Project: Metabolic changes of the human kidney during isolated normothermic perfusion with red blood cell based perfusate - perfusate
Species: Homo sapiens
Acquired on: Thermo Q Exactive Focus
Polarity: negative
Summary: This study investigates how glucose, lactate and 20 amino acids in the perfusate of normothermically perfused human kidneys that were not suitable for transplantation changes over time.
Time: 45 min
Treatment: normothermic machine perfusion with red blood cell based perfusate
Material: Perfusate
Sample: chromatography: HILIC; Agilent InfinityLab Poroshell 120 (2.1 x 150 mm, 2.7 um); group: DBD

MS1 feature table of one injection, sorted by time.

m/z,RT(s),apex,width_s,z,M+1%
189.040,307,5.3e4,45,-,-
201.906,307,1.1e5,187,-,-
148.970,308,3.8e4,89,-,-
210.088,308,1.5e5,252,-,-
89.046,308,9.0e4,3,-,-
105.019,309,4.2e4,16,-,-
118.927,309,6.2e4,9,-,-
215.138,309,5.4e4,261,-,-
92.034,311,3.8e4,4,-,-
89.001,313,1.4e5,5,-,-
357.937,313,3.6e4,76,-,-
191.107,314,4.2e4,29,-,-
92.034,314,4.0e4,2,-,-
192.856,314,6.1e4,30,-,-
118.005,314,5.2e4,230,-,-
172.088,315,1.3e5,407,-,-
189.139,315,1.1e5,286,-,-
194.093,315,6.2e4,213,-,-
163.008,315,4.4e4,169,-,-
89.046,316,1.7e5,2,-,-
118.927,316,5.6e4,3,-,-
183.934,316,1.3e5,166,-,-
92.034,316,3.8e4,2,-,-
152.035,316,3.3e4,225,-,-
119.061,316,7.9e4,285,-,-
144.066,318,3.6e4,10,-,-
89.002,318,1.8e5,5,-,-
89.047,319,1.8e5,3,-,-
89.002,319,1.9e5,2,-,-
92.034,319,3.9e4,2,-,-
126.998,320,3.8e4,32,-,-
132.923,320,3.3e4,13,-,-
134.080,320,4.0e4,205,-,-
174.040,320,5.7e4,47,-,-
349.074,321,2.2e5,207,-,-
89.046,321,2.0e5,5,-,-
251.115,321,6.0e4,47,-,-
304.078,321,3.3e4,7,-,-
125.001,321,9.3e4,45,-,-
239.103,321,5.2e4,49,-,-
150.075,321,4.4e4,222,-,-
89.047,322,1.9e5,2,-,-
249.078,322,3.4e4,32,-,-
217.854,322,1.3e5,115,-,-
92.034,322,3.7e4,1,-,-
147.056,322,3.6e4,183,-,-
196.903,323,5.9e4,199,-,-
199.998,323,3.2e4,28,-,-
89.042,323,4.1e4,13,-,-
114.024,323,4.0e4,39,-,-
89.002,324,2.1e5,4,-,-
118.927,324,6.2e4,7,-,-
89.046,325,2.1e5,2,-,-
89.005,325,4.6e4,5,-,-
188.049,325,3.7e4,5,-,-
89.002,325,2.1e5,2,-,-
258.996,325,4.1e4,13,-,-
92.034,325,3.8e4,1,-,-
186.975,326,3.3e4,3,-,-
217.012,326,8.7e4,39,-,-
136.898,326,3.9e4,40,-,-
89.047,327,1.8e5,3,-,-
213.004,327,7.8e4,49,-,-
89.002,327,2.1e5,2,-,-
161.072,327,5.0e4,134,-,-
92.034,327,3.7e4,1,-,-
89.006,328,4.4e4,2,-,-
276.135,328,4.4e4,15,-,-
89.047,328,2.3e5,2,-,-
89.001,329,1.8e5,2,-,-
202.041,329,9.9e4,38,-,-
162.913,329,7.8e4,99,-,-
89.047,330,2.3e5,1,-,-
89.002,330,1.5e5,1,-,-
92.034,330,4.6e4,4,-,-
162.982,330,7.1e4,489,-,-
189.949,330,4.7e4,27,-,-
209.129,330,3.5e4,3,-,-
235.120,330,6.5e4,253,-,-
377.113,331,6.2e4,47,-,-
287.989,331,5.6e4,44,-,-
188.049,331,3.2e4,3,-,-
214.946,331,1.1e5,42,-,-
144.960,331,3.8e4,39,-,-
150.002,331,3.3e4,174,-,-
224.104,331,3.2e4,175,-,-
115.921,332,2.2e5,69,-,-
221.104,332,2.1e5,318,-,-
169.834,332,2.1e5,145,-,-
216.880,332,2.0e5,149,-,-
167.836,332,1.8e5,146,-,-
115.021,332,1.8e5,24,-,-
151.061,332,1.5e5,62,-,-
159.075,332,8.5e4,269,-,-
145.050,332,7.1e4,79,-,-
174.002,332,2.6e5,73,-,-
221.012,332,1.1e5,37,-,-
218.852,332,3.6e4,109,-,-
215.074,332,3.1e4,27,-,-
313.051,332,6.9e4,38,-,-
159.919,333,4.1e4,39,-,-
91.031,333,3.0e4,45,-,-
89.042,334,4.0e4,12,-,-
89.002,334,2.2e5,6,-,-
378.106,335,3.3e4,30,-,-
115.021,335,1.7e5,28,-,-
156.012,335,3.7e4,276,-,-
292.923,335,3.3e4,24,-,-
133.031,336,9.4e4,74,-,-
134.030,336,3.2e4,32,-,-
89.046,336,2.0e5,1,-,-
270.975,336,4.4e4,33,-,-
173.829,336,3.4e4,44,-,-
116.921,336,3.2e4,30,-,-
172.030,336,5.5e4,55,-,-
174.056,336,3.1e4,23,-,-
288.986,337,1.7e5,47,-,-
118.927,337,6.1e4,6,-,-
333.131,337,3.6e4,190,-,-
218.876,337,1.2e5,147,-,-
214.859,337,6.2e4,121,-,-
211.082,337,3.3e4,50,-,-
213.949,337,3.2e4,42,-,-
174.103,337,3.0e4,75,-,-
89.007,337,4.9e4,4,-,-
89.003,338,8.5e4,2,-,-
89.047,338,2.4e5,4,-,-
180.059,338,1.5e5,40,-,-
220.873,339,4.3e4,130,-,-
243.968,339,1.5e5,52,-,-
171.831,339,1.0e5,141,-,-
92.034,339,4.2e4,3,-,-
89.043,339,3.9e4,4,-,-
89.007,340,5.5e4,2,-,-
181.060,340,3.7e4,10,-,-
89.047,340,2.0e5,1,-,-
253.119,340,6.0e4,39,-,-
186.974,340,3.4e4,6,-,-
188.049,340,3.1e4,4,-,-
189.046,341,1.4e5,42,-,-
135.027,341,1.0e5,49,-,-
241.030,341,3.6e4,40,-,-
92.034,341,5.1e4,1,-,-
89.002,342,2.2e5,3,-,-
105.019,343,5.2e4,38,-,-
404.014,343,5.1e4,198,-,-
89.047,343,1.9e5,3,-,-
148.096,343,1.1e5,269,-,-
180.078,344,6.0e4,139,-,-
118.927,344,5.9e4,3,-,-
92.034,344,4.3e4,2,-,-
89.006,344,4.1e4,4,-,-
294.830,344,3.0e4,88,-,-
186.923,344,4.0e4,42,-,-
89.001,345,1.7e5,3,-,-
228.942,345,3.9e4,49,-,-
89.002,345,2.0e5,3,-,-
158.956,346,9.3e4,275,-,-
192.911,346,8.7e4,203,-,-
118.927,346,5.8e4,4,-,-
89.003,346,1.1e5,2,-,-
92.034,347,4.0e4,3,-,-
135.045,347,4.5e4,442,-,-
89.047,349,1.9e5,6,-,-
89.001,349,1.1e5,4,-,-
89.048,350,1.2e5,2,-,-
132.035,350,3.0e4,5,-,-
118.927,351,6.6e4,7,-,-
151.043,352,3.1e4,39,-,-
89.047,353,1.1e5,1,-,-
131.061,353,4.3e4,234,-,-
89.047,353,1.6e5,4,-,-
89.002,353,9.0e4,2,-,-
89.007,353,3.5e4,8,-,-
92.034,354,5.3e4,6,-,-
89.002,356,1.5e5,2,-,-
161.108,356,1.1e5,285,-,-
157.011,356,9.2e4,114,-,-
146.025,356,6.4e4,257,-,-
89.045,356,6.1e4,2,-,-
129.017,357,1.0e5,98,-,-
231.943,357,3.3e4,72,-,-
118.927,357,6.3e4,31,-,-
92.034,358,5.5e4,5,-,-
434.051,358,3.2e4,20,-,-
89.046,359,1.3e5,5,-,-
105.019,361,5.6e4,7,-,-
142.051,361,5.1e4,47,-,-
125.900,361,3.3e4,5,-,-
92.034,362,4.7e4,4,-,-
132.012,363,8.2e4,50,-,-
89.002,363,1.1e5,4,-,-
89.002,369,1.1e5,2,-,-
105.019,369,4.4e4,10,-,-
160.061,370,6.6e4,61,-,-
192.078,370,4.7e4,219,-,-
125.900,370,3.9e4,3,-,-
160.954,371,9.1e4,273,-,-
92.034,372,4.3e4,10,-,-
157.872,373,3.9e4,102,-,-
